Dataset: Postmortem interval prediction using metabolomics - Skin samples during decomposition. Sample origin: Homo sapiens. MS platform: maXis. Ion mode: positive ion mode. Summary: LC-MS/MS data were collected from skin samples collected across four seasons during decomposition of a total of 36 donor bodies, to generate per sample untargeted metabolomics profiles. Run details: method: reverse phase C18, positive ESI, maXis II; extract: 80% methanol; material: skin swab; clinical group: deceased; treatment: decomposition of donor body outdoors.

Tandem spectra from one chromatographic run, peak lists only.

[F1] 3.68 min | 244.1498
<109.063, 16> <125.064, 19> <133.102, 14> <139.111, 17> <143.102, 19> <163.110, 16> <181.135, 9> <185.085, 10> <185.119, 23> <186.122, 16> <189.090, 6> <191.143, 37> <192.140, 22> <207.123, 10> <209.109, 30> <209.150, 37> <225.150, 9> <226.146, 6> <227.126, 100> <228.109, 10> <228.131, 39>

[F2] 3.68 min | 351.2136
<99.044, 14> <107.067, 10> <154.101, 18> <165.072, 15> <169.088, 12> <177.150, 15> <191.140, 19> <196.128, 14> <211.131, 13> <217.097, 12> <223.145, 10> <225.144, 10> <240.072, 21> <251.130, 11> <261.111, 12> <273.190, 14> <275.125, 17> <278.073, 20> <284.097, 10> <301.091, 14> <309.129, 15> <319.081, 10> <331.069, 12> <333.169, 18> <335.275, 10> <349.146, 15> <349.195, 31> <351.211, 100>

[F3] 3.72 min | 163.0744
<105.035, 38> <163.076, 100>

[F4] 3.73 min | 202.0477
<87.036, 16> <121.103, 21> <137.094, 19> <142.042, 15> <184.100, 17> <202.047, 100>

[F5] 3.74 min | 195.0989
<105.036, 10> <112.989, 12> <162.983, 13> <163.041, 11> <195.098, 100>

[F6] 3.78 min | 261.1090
<135.072, 4> <158.068, 6> <178.044, 5> <183.167, 7> <211.029, 7> <214.159, 7> <227.166, 11> <243.165, 5> <249.017, 8> <261.107, 100>

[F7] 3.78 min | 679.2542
<97.066, 3> <162.051, 2> <163.063, 3> <205.077, 2> <232.105, 2> <287.051, 3> <312.187, 2> <335.140, 3> <335.188, 6> <337.103, 42> <338.111, 11> <351.142, 2> <362.104, 2> <363.161, 2> <365.136, 100> <365.187, 5> <366.130, 18> <367.150, 5> <367.193, 3> <461.310, 2> <467.172, 2> <478.288, 2>

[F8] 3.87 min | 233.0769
<105.033, 100> <112.982, 58> <145.106, 34> <150.121, 70> <171.113, 45> <201.996, 58> <215.017, 45> <215.102, 22> <215.140, 38>

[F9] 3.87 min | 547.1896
<81.069, 3> <127.080, 3> <143.102, 4> <163.065, 4> <174.226, 3> <191.066, 4> <191.149, 3> <218.144, 3> <226.277, 4> <233.073, 22> <234.079, 4> <255.728, 3> <275.120, 4> <279.146, 4> <281.115, 3> <304.144, 3> <315.731, 4> <335.182, 9> <337.104, 100> <338.111, 20> <339.115, 5> <359.139, 4> <365.069, 4> <374.115, 4> <395.077, 5> <475.314, 3> <511.313, 3> <544.298, 8>

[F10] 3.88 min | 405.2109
<97.098, 14> <101.020, 14> <115.078, 15> <143.069, 15> <163.076, 29> <164.063, 17> <164.082, 17> <171.101, 14> <188.096, 14> <189.111, 28> <213.109, 14> <215.058, 16> <217.041, 14> <227.031, 15> <227.127, 79> <228.107, 16> <245.137, 31> <246.142, 14> <265.156, 17> <287.076, 21> <291.139, 18> <325.087, 17> <339.220, 18> <369.185, 16> <387.131, 25> <387.208, 100> <388.210, 48> <389.193, 27>

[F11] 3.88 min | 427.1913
<99.046, 32> <113.095, 38> <159.118, 42> <162.064, 45> <171.093, 28> <177.117, 46> <179.110, 50> <183.108, 75> <212.075, 29> <217.128, 31> <221.104, 34> <230.082, 47> <281.114, 37> <296.139, 37> <301.158, 45> <315.201, 34> <319.189, 30> <320.198, 32> <365.144, 39> <367.163, 48> <369.182, 30> <375.247, 34> <393.219, 31> <394.181, 34> <411.203, 28> <412.233, 51> <425.179, 31> <425.255, 100>

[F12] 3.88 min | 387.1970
<97.103, 86> <113.062, 58> <115.076, 61> <127.090, 65> <161.079, 67> <163.073, 81> <164.097, 100> <177.129, 59> <181.089, 59> <183.099, 54> <199.133, 54> <201.120, 61> <208.143, 53> <213.105, 80> <231.125, 69> <234.193, 54> <242.025, 67> <275.206, 77> <275.725, 80> <287.064, 51> <289.122, 80> <291.117, 54> <300.174, 64> <311.067, 100> <336.198, 62> <349.247, 68> <351.214, 99> <385.223, 86>

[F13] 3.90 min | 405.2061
<95.053, 17> <97.099, 30> <141.095, 14> <143.072, 64> <163.076, 28> <169.080, 13> <199.097, 37> <208.069, 13> <215.128, 17> <217.085, 37> <227.126, 100> <233.084, 47> <234.115, 15> <244.783, 13> <245.138, 48> <269.143, 18> <273.187, 16> <287.173, 18> <289.059, 14> <347.146, 16> <369.253, 15> <381.007, 18> <381.062, 16> <385.144, 14> <385.217, 25> <387.195, 98> <388.209, 22> <403.257, 22>

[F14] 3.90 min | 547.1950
<156.891, 3> <163.081, 7> <164.114, 3> <167.071, 3> <181.061, 3> <211.110, 4> <215.095, 4> <233.068, 14> <239.131, 3> <261.109, 4> <263.163, 5> <313.089, 3> <324.122, 3> <333.120, 4> <335.181, 7> <337.037, 7> <337.102, 100> <337.207, 4> <338.106, 32> <351.221, 6> <357.147, 3> <429.194, 3> <430.409, 4> <459.237, 4> <527.041, 4> <527.262, 5> <545.125, 5> <545.278, 4>

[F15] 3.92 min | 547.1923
<118.078, 5> <161.075, 4> <187.111, 5> <233.084, 16> <233.126, 5> <234.081, 5> <236.149, 6> <253.098, 3> <265.116, 3> <311.166, 3> <313.126, 4> <321.161, 3> <322.139, 3> <337.106, 100> <338.066, 8> <338.110, 23> <339.076, 5> <339.114, 4> <347.178, 4> <361.142, 4> <398.175, 3> <411.260, 4> <477.117, 4> <491.302, 5> <529.244, 4> <531.254, 3> <544.287, 4> <545.338, 3>

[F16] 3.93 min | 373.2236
<93.071, 26> <97.107, 29> <121.044, 29> <127.077, 23> <137.056, 21> <149.062, 26> <150.053, 24> <163.949, 26> <168.097, 22> <169.084, 31> <180.113, 20> <201.143, 25> <207.093, 21> <213.049, 31> <217.069, 22> <243.119, 23> <263.205, 26> <275.163, 24> <290.237, 25> <341.101, 24> <341.237, 23> <353.106, 29> <354.167, 30> <355.201, 28> <358.204, 50> <371.033, 21> <371.121, 22> <373.226, 100>

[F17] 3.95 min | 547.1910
<122.083, 7> <131.057, 4> <135.076, 4> <157.086, 4> <159.070, 7> <196.992, 4> <199.095, 4> <223.137, 3> <233.060, 4> <235.152, 5> <246.096, 4> <247.088, 4> <251.119, 4> <261.116, 10> <303.160, 4> <309.170, 4> <337.038, 12> <337.105, 100> <338.107, 13> <357.137, 4> <369.063, 5> <377.259, 5> <410.114, 4> <477.285, 4> <493.270, 4> <519.200, 6> <544.278, 5> <545.270, 9>

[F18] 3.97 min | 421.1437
<119.091, 4> <120.069, 4> <125.065, 4> <151.051, 4> <152.068, 4> <155.102, 4> <160.075, 4> <161.034, 4> <167.071, 7> <167.106, 4> <180.946, 4> <191.119, 4> <195.098, 4> <199.113, 6> <205.127, 5> <219.065, 4> <237.029, 4> <249.079, 6> <254.084, 5> <277.227, 4> <328.052, 4> <367.257, 4> <369.264, 5> <403.216, 4> <405.073, 4> <419.144, 5> <419.233, 12> <421.144, 100>

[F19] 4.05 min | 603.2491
<125.104, 3> <133.080, 5> <177.102, 4> <207.101, 5> <211.054, 3> <243.089, 3> <257.076, 3> <261.047, 4> <261.109, 21> <262.107, 11> <277.137, 3> <289.153, 4> <291.129, 3> <309.202, 4> <313.067, 3> <317.151, 4> <321.142, 3> <326.098, 3> <363.177, 4> <364.165, 3> <365.131, 100> <366.137, 21> <367.129, 5> <367.163, 4> <391.166, 4> <445.117, 3> <505.276, 3> <600.245, 3>

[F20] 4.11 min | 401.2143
<99.046, 9> <101.067, 8> <105.034, 11> <111.080, 18> <141.077, 8> <157.069, 7> <159.099, 8> <160.988, 12> <161.085, 12> <163.062, 10> <163.078, 8> <173.114, 7> <182.053, 7> <189.095, 7> <210.116, 8> <213.060, 8> <227.063, 6> <227.127, 26> <248.087, 8> <251.157, 15> <259.068, 10> <282.079, 8> <367.102, 7> <371.084, 9> <383.191, 9> <383.210, 11> <399.233, 10> <401.210, 100>

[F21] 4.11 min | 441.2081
<107.056, 68> <155.129, 56> <164.065, 69> <209.075, 60> <239.101, 91> <239.157, 89> <250.108, 51> <263.052, 56> <264.089, 63> <276.991, 53> <293.024, 55> <311.213, 80> <313.098, 53> <320.063, 69> <347.199, 53> <360.222, 75> <360.902, 55> <365.177, 61> <384.239, 65> <395.210, 53> <398.025, 61> <402.255, 67> <403.191, 67> <413.199, 67> <421.224, 57> <421.254, 100> <439.166, 55> <439.248, 75>

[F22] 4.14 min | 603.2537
<133.089, 4> <155.115, 4> <185.107, 4> <199.092, 4> <209.051, 4> <235.094, 4> <239.047, 4> <243.099, 7> <255.041, 4> <258.195, 6> <261.082, 8> <261.110, 25> <262.117, 9> <263.124, 4> <272.131, 4> <291.110, 4> <309.167, 4> <362.117, 5> <363.172, 6> <365.078, 13> <365.135, 100> <366.079, 6> <366.137, 35> <391.066, 5> <448.256, 4> <507.253, 4> <543.192, 4> <563.134, 4>

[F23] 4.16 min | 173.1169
<88.017, 18> <96.090, 5> <97.065, 25> <109.101, 47> <150.016, 27> <155.113, 39> <173.120, 100>

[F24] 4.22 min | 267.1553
<97.103, 6> <149.064, 7> <167.064, 6> <173.077, 8> <187.094, 5> <188.137, 6> <191.094, 7> <195.095, 6> <197.130, 10> <209.126, 11> <211.046, 6> <239.991, 6> <248.064, 4> <248.155, 3> <249.146, 6> <251.178, 3> <251.193, 4> <265.193, 4> <267.152, 100>

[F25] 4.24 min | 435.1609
<131.072, 5> <133.080, 4> <171.085, 7> <196.105, 4> <197.080, 5> <226.084, 3> <231.134, 4> <233.079, 4> <234.077, 4> <235.130, 4> <236.104, 4> <237.008, 4> <245.147, 8> <253.985, 5> <255.111, 4> <263.158, 4> <305.129, 4> <307.148, 3> <335.157, 6> <342.162, 4> <375.144, 4> <381.233, 5> <398.211, 3> <415.212, 5> <417.154, 4> <418.169, 4> <433.230, 8> <435.158, 100>

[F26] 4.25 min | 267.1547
<148.115, 46> <151.039, 58> <163.082, 87> <172.900, 58> <173.085, 58> <177.090, 66> <189.090, 54> <193.169, 22> <207.139, 72> <213.124, 67> <232.146, 71> <233.155, 100> <234.934, 16> <255.104, 53>

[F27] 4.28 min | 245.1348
<125.092, 9> <172.034, 9> <189.070, 5> <189.115, 16> <203.037, 14> <227.133, 6> <227.147, 6> <245.137, 100>

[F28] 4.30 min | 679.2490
<97.068, 3> <136.048, 2> <147.084, 3> <157.092, 3> <164.073, 3> <209.079, 2> <267.037, 2> <267.193, 2> <283.051, 2> <285.060, 3> <317.209, 3> <337.100, 56> <337.163, 3> <338.074, 8> <338.109, 17> <339.101, 3> <364.195, 2> <365.133, 100> <366.062, 2> <366.100, 7> <366.137, 20> <367.150, 6> <367.191, 2> <367.221, 4> <368.203, 2> <469.201, 3> <471.193, 2> <527.218, 2>

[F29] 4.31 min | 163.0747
<105.032, 29> <106.042, 6> <111.117, 3> <163.072, 100>

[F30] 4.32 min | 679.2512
<129.065, 3> <135.078, 3> <177.095, 5> <185.100, 3> <193.129, 2> <227.054, 3> <227.136, 4> <248.151, 3> <284.975, 2> <302.088, 2> <315.102, 3> <335.173, 3> <337.097, 37> <338.106, 7> <339.098, 3> <340.129, 3> <365.019, 6> <365.132, 100> <366.004, 3> <366.075, 7> <366.136, 22> <367.145, 6> <367.182, 4> <415.227, 3> <437.228, 3> <471.182, 4> <472.166, 3> <677.373, 2>

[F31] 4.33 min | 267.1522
<97.030, 86> <111.070, 100> <114.090, 90> <127.112, 70> <166.049, 68> <191.099, 86> <192.013, 37> <193.033, 82> <203.107, 32> <207.141, 49> <209.114, 52> <225.187, 35> <233.116, 56> <245.036, 56> <249.127, 49> <251.195, 48>

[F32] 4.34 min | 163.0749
<105.032, 64> <163.072, 100>

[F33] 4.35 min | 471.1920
<86.100, 17> <98.985, 14> <105.034, 13> <153.112, 16> <157.062, 13> <161.064, 19> <163.108, 23> <171.103, 17> <181.034, 12> <181.092, 13> <211.158, 14> <226.094, 15> <227.127, 25> <233.076, 45> <238.034, 13> <261.082, 30> <261.109, 86> <263.037, 13> <264.995, 14> <270.165, 17> <293.217, 22> <314.111, 13> <319.086, 25> <435.268, 18> <450.195, 13> <452.253, 16> <455.229, 14> <471.188, 100>

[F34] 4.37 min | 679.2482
<89.062, 2> <99.137, 3> <105.071, 2> <115.076, 2> <167.144, 3> <199.110, 3> <239.114, 2> <278.150, 3> <278.192, 3> <292.106, 3> <307.184, 2> <311.231, 3> <335.118, 2> <335.163, 2> <337.102, 51> <337.167, 2> <338.110, 16> <339.112, 3> <351.175, 2> <365.002, 3> <365.073, 8> <365.134, 100> <365.187, 6> <365.222, 2> <366.121, 14> <366.137, 14> <367.142, 6> <630.231, 2>

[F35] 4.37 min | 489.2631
<95.089, 27> <98.072, 36> <111.043, 23> <171.110, 29> <181.057, 28> <188.073, 31> <189.105, 29> <201.122, 26> <203.085, 29> <209.163, 25> <209.193, 26> <225.068, 30> <227.123, 100> <234.083, 24> <243.120, 29> <245.147, 32> <283.160, 77> <298.130, 27> <301.159, 43> <324.195, 27> <337.101, 43> <384.262, 24> <401.950, 29> <452.285, 27> <453.227, 40> <453.253, 35> <471.240, 57> <471.292, 35>

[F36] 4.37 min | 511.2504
<99.048, 13> <105.040, 17> <110.107, 16> <133.088, 25> <152.117, 25> <177.084, 18> <178.120, 20> <189.117, 15> <223.127, 21> <240.241, 15> <241.130, 13> <263.132, 15> <284.168, 13> <286.102, 14> <291.254, 20> <293.187, 14> <305.115, 14> <311.224, 15> <323.150, 19> <336.166, 14> <356.408, 16> <406.960, 19> <472.264, 15> <481.241, 14> <491.297, 16> <496.122, 14> <509.295, 18> <511.248, 100>

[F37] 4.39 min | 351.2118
<83.050, 10> <105.033, 11> <107.073, 10> <149.104, 10> <151.084, 13> <165.085, 12> <178.158, 10> <179.093, 8> <183.141, 11> <184.838, 6> <192.001, 8> <196.127, 8> <207.124, 7> <212.132, 7> <215.145, 9> <216.110, 8> <233.157, 6> <235.056, 6> <262.150, 7> <293.064, 6> <304.196, 10> <306.091, 6> <327.163, 10> <333.217, 7> <333.298, 10> <349.158, 16> <349.189, 27> <351.210, 100>

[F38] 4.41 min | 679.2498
<143.112, 2> <165.131, 2> <183.077, 2> <325.123, 2> <336.996, 3> <337.101, 62> <338.110, 8> <351.200, 3> <353.232, 3> <361.152, 2> <365.133, 100> <365.197, 3> <366.093, 5> <366.131, 20> <367.201, 2> <368.147, 2> <385.160, 2> <390.950, 2>

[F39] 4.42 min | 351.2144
<99.069, 42> <113.055, 59> <127.083, 66> <163.060, 35> <172.099, 55> <181.088, 78> <212.137, 36> <216.022, 45> <227.040, 38> <237.090, 64> <249.123, 100> <271.192, 70> <273.192, 47> <277.214, 66> <281.151, 83> <285.215, 43> <293.105, 57> <295.228, 50> <296.228, 55> <298.151, 83> <305.215, 55> <313.236, 39> <333.228, 41> <334.209, 45> <335.194, 60> <335.227, 36> <349.189, 82> <349.240, 38>

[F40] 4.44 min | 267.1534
<105.030, 34> <107.088, 22> <109.075, 17> <167.105, 17> <177.123, 24> <203.156, 14> <207.100, 13> <208.167, 11> <209.120, 11> <209.141, 18> <215.166, 24> <224.134, 15> <233.118, 11> <235.099, 14> <239.136, 28> <248.150, 11> <249.111, 30> <249.179, 14> <249.213, 21> <250.119, 13> <250.215, 13> <267.157, 100>

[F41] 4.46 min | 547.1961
<111.082, 4> <149.073, 4> <155.080, 4> <163.109, 5> <193.163, 4> <207.107, 5> <215.181, 4> <224.141, 4> <233.043, 5> <233.077, 21> <263.113, 4> <309.216, 5> <311.184, 3> <319.171, 4> <334.219, 3> <337.001, 6> <337.101, 100> <338.056, 5> <338.108, 25> <339.114, 6> <381.122, 5> <385.135, 5> <429.209, 5> <470.213, 4> <503.290, 4> <511.299, 4> <513.348, 4> <516.294, 5>

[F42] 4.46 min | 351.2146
<151.092, 20> <156.100, 11> <165.088, 19> <167.117, 14> <183.068, 10> <187.142, 9> <189.117, 14> <205.120, 18> <223.147, 4> <225.072, 18> <245.068, 14> <267.166, 10> <291.205, 10> <315.201, 14> <318.280, 10> <332.265, 15> <333.066, 17> <334.109, 11> <349.177, 32> <351.212, 100>

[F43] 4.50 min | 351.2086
<105.034, 48> <122.091, 50> <151.116, 56> <181.125, 46> <191.102, 44> <231.043, 76> <231.104, 37> <237.089, 75> <254.071, 28> <259.107, 52> <307.195, 40> <315.247, 38> <317.178, 33> <320.161, 43> <323.174, 15> <333.211, 82> <349.148, 66> <349.201, 100> <349.254, 28>

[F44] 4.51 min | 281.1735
<95.085, 15> <97.104, 14> <98.061, 11> <99.083, 11> <125.099, 15> <145.022, 10> <165.135, 22> <167.075, 15> <167.131, 9> <177.131, 10> <177.150, 9> <178.984, 14> <181.163, 17> <189.155, 10> <193.056, 9> <197.062, 12> <203.135, 14> <205.153, 15> <219.187, 11> <235.211, 11> <236.176, 16> <239.109, 12> <247.243, 19> <253.181, 12> <263.138, 17> <263.195, 12> <265.235, 21> <281.171, 100>

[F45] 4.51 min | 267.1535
<81.061, 73> <105.034, 100> <121.024, 66> <148.090, 64> <165.131, 73> <196.125, 67> <233.161, 52> <249.150, 49> <249.183, 92> <251.149, 55>

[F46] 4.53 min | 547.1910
<99.083, 3> <213.105, 5> <233.079, 16> <234.076, 5> <249.107, 5> <261.107, 6> <275.201, 5> <292.197, 3> <304.210, 3> <335.187, 6> <337.102, 100> <337.190, 4> <337.246, 3> <338.107, 21> <339.112, 6> <340.212, 3> <373.190, 6> <373.222, 3> <385.198, 3> <391.223, 4> <401.228, 4> <405.202, 3> <413.088, 4> <416.227, 4> <486.982, 3> <502.607, 3> <529.273, 5> <544.308, 3>

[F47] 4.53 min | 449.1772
<136.825, 33> <156.082, 26> <160.110, 25> <164.046, 26> <177.116, 24> <203.115, 25> <222.126, 27> <227.128, 30> <231.053, 37> <231.073, 26> <233.077, 100> <234.073, 26> <259.153, 48> <265.131, 25> <267.153, 28> <273.166, 33> <289.141, 38> <292.202, 35> <295.083, 29> <297.058, 46> <325.180, 23> <333.145, 23> <365.161, 29> <411.238, 62> <413.224, 23> <429.174, 23> <432.060, 29> <432.263, 24>

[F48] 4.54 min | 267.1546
<86.074, 20> <105.035, 18> <113.101, 16> <124.128, 11> <127.077, 21> <129.062, 23> <163.152, 31> <165.130, 12> <166.044, 5> <177.102, 20> <196.996, 18> <210.102, 21> <210.164, 12> <215.144, 15> <222.199, 22> <239.157, 12> <248.240, 4> <251.195, 32> <265.130, 9> <265.177, 16> <267.158, 100>

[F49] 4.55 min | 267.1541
<94.059, 19> <105.027, 13> <115.067, 18> <121.049, 13> <121.103, 16> <123.084, 11> <137.081, 18> <149.061, 12> <152.120, 11> <152.200, 5> <160.984, 11> <165.154, 9> <175.104, 12> <187.151, 27> <191.110, 14> <215.163, 4> <223.175, 15> <226.086, 9> <231.028, 7> <233.136, 13> <233.161, 12> <239.142, 3> <249.151, 5> <251.203, 39> <267.154, 100>

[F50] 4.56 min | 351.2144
<85.088, 46> <95.018, 32> <95.052, 54> <95.088, 50> <107.088, 52> <164.087, 47> <167.123, 46> <177.041, 36> <194.096, 65> <196.127, 60> <197.120, 46> <209.099, 54> <221.163, 48> <232.102, 41> <250.137, 54> <251.151, 51> <259.170, 33> <263.169, 42> <291.195, 56> <309.084, 56> <315.176, 34> <317.118, 37> <324.012, 52> <333.300, 37> <335.223, 39> <338.909, 36> <349.039, 33> <349.209, 100>

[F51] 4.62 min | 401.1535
<105.036, 6> <109.087, 5> <163.077, 9> <176.113, 4> <183.102, 5> <195.082, 4> <195.108, 4> <211.094, 6> <211.117, 5> <212.131, 6> <221.092, 4> <224.126, 4> <245.181, 5> <265.209, 4> <268.091, 4> <269.127, 4> <279.141, 4> <286.149, 5> <301.145, 5> <309.219, 5> <346.133, 4> <366.202, 4> <367.310, 4> <383.245, 6> <385.307, 4> <399.246, 9> <399.291, 4> <401.155, 100>
